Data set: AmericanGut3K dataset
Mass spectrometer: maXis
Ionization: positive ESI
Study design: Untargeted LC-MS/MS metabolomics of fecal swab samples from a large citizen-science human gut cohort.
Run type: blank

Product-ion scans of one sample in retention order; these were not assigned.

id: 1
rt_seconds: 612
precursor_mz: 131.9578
productMz: [86.0972,109.0233,121.9664,122.9658,123.9668,131.9597]
ab: [13,3,100,4,3,12]

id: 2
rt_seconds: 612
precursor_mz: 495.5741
productMz: [153.1613,155.0168,165.1674,268.2992,281.2657,391.3040,431.3656,454.9662,456.4039,459.4922,471.7974,480.0137,491.9408,492.5190,493.2311,493.2617,493.3144,493.5294,495.5688]
ab: [6,11,13,8,6,7,5,7,7,9,6,10,6,7,14,17,12,8,100]

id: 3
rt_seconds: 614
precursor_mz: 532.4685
productMz: [81.0720,101.0953,156.9938,173.1319,176.1156,176.1406,205.1505,207.1701,218.9994,221.1417,226.9488,230.0081,235.0918,235.2074,248.2124,252.1389,253.7275,255.2309,262.1320,263.0996,265.2107,285.0854,290.2225,333.3232,395.2355,487.2899,489.8056,502.9530,517.4935,529.3080,529.3969,529.4833,530.3829,530.5084,530.7596,532.4723]
ab: [5,4,3,4,5,3,4,4,4,4,3,4,4,3,4,4,5,4,4,4,3,6,6,3,4,3,3,4,5,4,8,4,4,4,3,100]

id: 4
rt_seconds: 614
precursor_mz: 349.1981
productMz: [80.9310,151.0950,177.0873,196.1364,221.1512,235.1311,274.1323,304.1978,309.0910,333.1541,333.1954,333.2717,347.1276,347.1630,347.3000]
ab: [33,42,25,22,24,33,31,28,44,46,46,29,29,100,42]

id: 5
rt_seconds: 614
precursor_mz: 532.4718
productMz: [158.0783,195.0337,206.1385,229.0230,280.2553,281.1004,301.0984,316.9573,395.0983,471.2285,514.5007,515.4943,529.3461,530.2803,530.4053,532.4706]
ab: [4,3,5,7,3,4,5,3,3,3,4,4,6,4,7,100]

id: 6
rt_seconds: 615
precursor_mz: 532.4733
productMz: [89.0609,101.0689,160.1296,169.0328,175.0878,197.0117,205.1099,213.0055,235.1994,280.2572,290.2504,295.2432,351.3589,371.2375,418.9658,465.3123,477.2378,487.3280,489.2670,507.2379,529.0797,529.3569,529.5332,530.3240,530.4078,530.4481,530.4909,530.5881,532.4718]
ab: [4,4,5,3,4,4,4,3,3,6,5,3,7,4,3,5,3,4,3,3,4,10,3,4,5,3,3,5,100]

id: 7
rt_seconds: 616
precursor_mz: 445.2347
productMz: [87.0483,151.0776,199.0710,284.1362,300.1309,342.2377,357.1852,358.9894,399.2356,418.2543,429.1037,439.1472,441.3750,442.3982,443.2957,443.3386,443.3878]
ab: [10,17,10,10,11,11,10,10,29,12,8,16,9,14,86,100,8]

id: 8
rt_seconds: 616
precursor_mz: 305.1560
productMz: [80.0508,90.9765,91.0574,113.0631,146.9964,151.0924,168.0431,175.0342,190.0178,212.2348,213.2358,224.1344,232.0990,241.1147,248.0202,248.1902,265.0150,282.0308,282.1270,283.0550,303.1387,305.1585]
ab: [6,4,6,5,4,5,13,5,4,10,12,4,5,3,6,5,4,3,4,5,20,100]

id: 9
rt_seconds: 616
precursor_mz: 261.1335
productMz: [153.0144,161.0919,175.0789,180.9988,216.0914,220.1684]
ab: [62,97,93,83,100,86]

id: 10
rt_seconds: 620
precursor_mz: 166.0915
productMz: [124.0872,125.0701,125.1035,126.0834,148.0632,148.0851,150.0602]
ab: [100,10,4,4,4,10,5]

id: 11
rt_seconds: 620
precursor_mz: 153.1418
productMz: [111.0889,134.0732,153.1384]
ab: [4,3,100]

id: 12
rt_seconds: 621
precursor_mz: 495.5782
productMz: [85.1038,87.0437,121.0972,171.0132,191.0764,203.1287,226.9485,239.7691,266.1633,278.7990,285.1959,308.7516,391.1861,397.1114,428.2311,437.2449,452.1411,476.4846,481.3004,492.1903,492.5548,492.6011,493.2260,493.5526,495.5749]
ab: [10,12,6,6,8,16,5,8,5,9,7,8,5,10,8,11,5,6,5,5,12,10,9,17,100]

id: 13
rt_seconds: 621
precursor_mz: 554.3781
productMz: [87.0462,96.0877,141.0894,145.0843,173.0044,189.1641,198.9949,223.0581,244.1714,245.1435,286.9596,291.2266,318.3033,321.1904,337.2010,344.2509,351.1851,515.3878,518.4965,551.3235,551.4645,551.6373,552.3481,552.4524,554.3737]
ab: [15,7,10,11,11,8,7,7,10,9,6,6,8,9,7,8,12,8,8,10,10,7,12,5,100]

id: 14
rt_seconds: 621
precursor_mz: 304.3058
productMz: [91.0515,174.0220,190.0043,212.2405,239.1095,240.2616,255.1008,257.9836,263.0245,282.0402,301.2234,302.1310]
ab: [54,52,52,100,46,58,79,40,31,79,35,48]

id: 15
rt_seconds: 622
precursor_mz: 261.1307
productMz: [91.9804,126.0281,200.2004,213.8832,217.1370,219.7764,221.1667,247.1612,258.8190,261.1289]
ab: [3,4,3,3,2,4,3,3,3,100]

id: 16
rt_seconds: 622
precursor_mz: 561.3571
productMz: [138.0604,140.0450,157.1274,166.0949,177.0894,207.0967,233.1181,248.2438,285.1407,306.2737,348.3065,411.3678,443.3351,471.3057,491.2286,506.5797,515.3262,525.8713,535.0681,543.3729,558.4718,558.5834,558.8420,558.9922,559.2319,559.3004,559.3824,559.4328,559.5161,559.5810,559.7991]
ab: [5,8,8,9,7,5,7,7,7,11,6,4,7,4,4,6,18,8,7,6,9,7,7,5,6,7,100,19,31,7,4]

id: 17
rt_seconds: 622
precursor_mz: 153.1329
productMz: [96.0797,111.0921,126.0641,126.1113]
ab: [88,75,100,88]

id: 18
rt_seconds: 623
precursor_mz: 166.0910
productMz: [83.0593,84.0406,84.0627,124.0856,124.1150,125.0874,126.0663,141.9720,148.0889,149.0654]
ab: [12,5,5,100,3,9,4,5,7,5]

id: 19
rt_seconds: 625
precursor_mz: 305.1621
productMz: [87.9738,118.0838,159.0923,170.0300,212.2393,213.2362,264.1642,287.1147,289.2609,290.1234,303.1417,305.1585]
ab: [5,5,7,6,16,6,4,5,5,7,6,100]

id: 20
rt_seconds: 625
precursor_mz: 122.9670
productMz: [83.0602,96.0670,122.9689]
ab: [84,25,100]

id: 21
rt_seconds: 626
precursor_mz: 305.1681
productMz: [91.0533,92.0597,113.0592,147.0075,149.0691,168.0358,171.0345,203.0012,212.2341,213.2368,214.2197,237.9890,284.0467,303.1423,303.2033,303.2318,303.3015]
ab: [86,36,27,21,21,21,27,24,46,31,31,31,26,100,35,23,23]

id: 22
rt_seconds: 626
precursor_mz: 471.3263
productMz: [89.0585,133.0877,175.1501,209.0826,275.0939,301.0103,349.1984,452.3815,468.5303,469.2115,469.3404,469.5187,471.3313]
ab: [6,4,6,5,4,4,4,3,8,9,8,4,100]

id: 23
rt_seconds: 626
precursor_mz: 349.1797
productMz: [151.0913,165.0908,169.9782,225.1230,228.0272,287.1978,291.1443,304.0604,309.0908,347.1722]
ab: [42,30,27,36,34,24,27,33,66,100]

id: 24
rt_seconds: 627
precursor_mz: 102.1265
productMz: [100.9506,101.0705,102.0648,102.1265]
ab: [5,100,12,86]

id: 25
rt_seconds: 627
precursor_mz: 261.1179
productMz: [149.0946,164.1195,188.9970,215.1288,216.0848,219.1523,234.8722]
ab: [60,71,63,46,46,54,100]

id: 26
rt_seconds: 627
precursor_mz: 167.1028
productMz: [107.0575,109.0767,123.0794,124.0858,125.0780,139.0878,148.0859,167.1018]
ab: [5,3,11,100,17,3,5,12]

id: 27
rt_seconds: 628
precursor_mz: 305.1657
productMz: [137.0032,212.2393,213.2463,231.0194,247.1347,268.0530,303.1423,303.1682]
ab: [26,100,35,56,28,24,52,33]

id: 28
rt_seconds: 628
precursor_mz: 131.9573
productMz: [86.0969,118.0451,121.9655,131.9595]
ab: [17,4,100,12]

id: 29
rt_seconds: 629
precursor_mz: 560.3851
productMz: [125.1299,175.0983,218.0078,226.2142,227.0910,291.2146,313.2010,323.1153,376.3629,390.1364,399.2444,457.2919,458.3394,515.3105,516.3057,520.9922,541.3926,543.4888,546.4318,549.2122,557.3854,557.4337,558.3606,558.4916,558.5503,560.3784]
ab: [20,11,11,13,11,14,17,14,15,23,21,14,13,37,16,11,25,19,14,14,15,50,16,23,16,100]

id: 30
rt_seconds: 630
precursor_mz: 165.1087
productMz: [81.0419,83.0591,121.0692,122.0673,123.0803,124.0855,125.0858,145.0790,147.0898,148.0859,149.0680]
ab: [4,4,9,4,5,100,14,7,11,11,4]

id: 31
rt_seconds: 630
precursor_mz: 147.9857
productMz: [123.9643,124.9667,133.9599,147.9822]
ab: [100,4,17,4]

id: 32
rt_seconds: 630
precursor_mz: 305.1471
productMz: [91.0514,155.9627,180.1384,182.0471,212.2384,222.9755,237.1458,287.1130,303.1376]
ab: [85,29,25,26,100,24,36,27,58]

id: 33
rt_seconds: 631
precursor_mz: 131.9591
productMz: [79.9997,86.0953,98.9505,121.9667,123.9680]
ab: [10,6,8,100,16]

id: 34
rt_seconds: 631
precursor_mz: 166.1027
productMz: [83.0636,121.9738,122.0830,124.0857,125.0831,126.0904,132.0558,148.0892]
ab: [4,4,6,100,8,8,3,25]
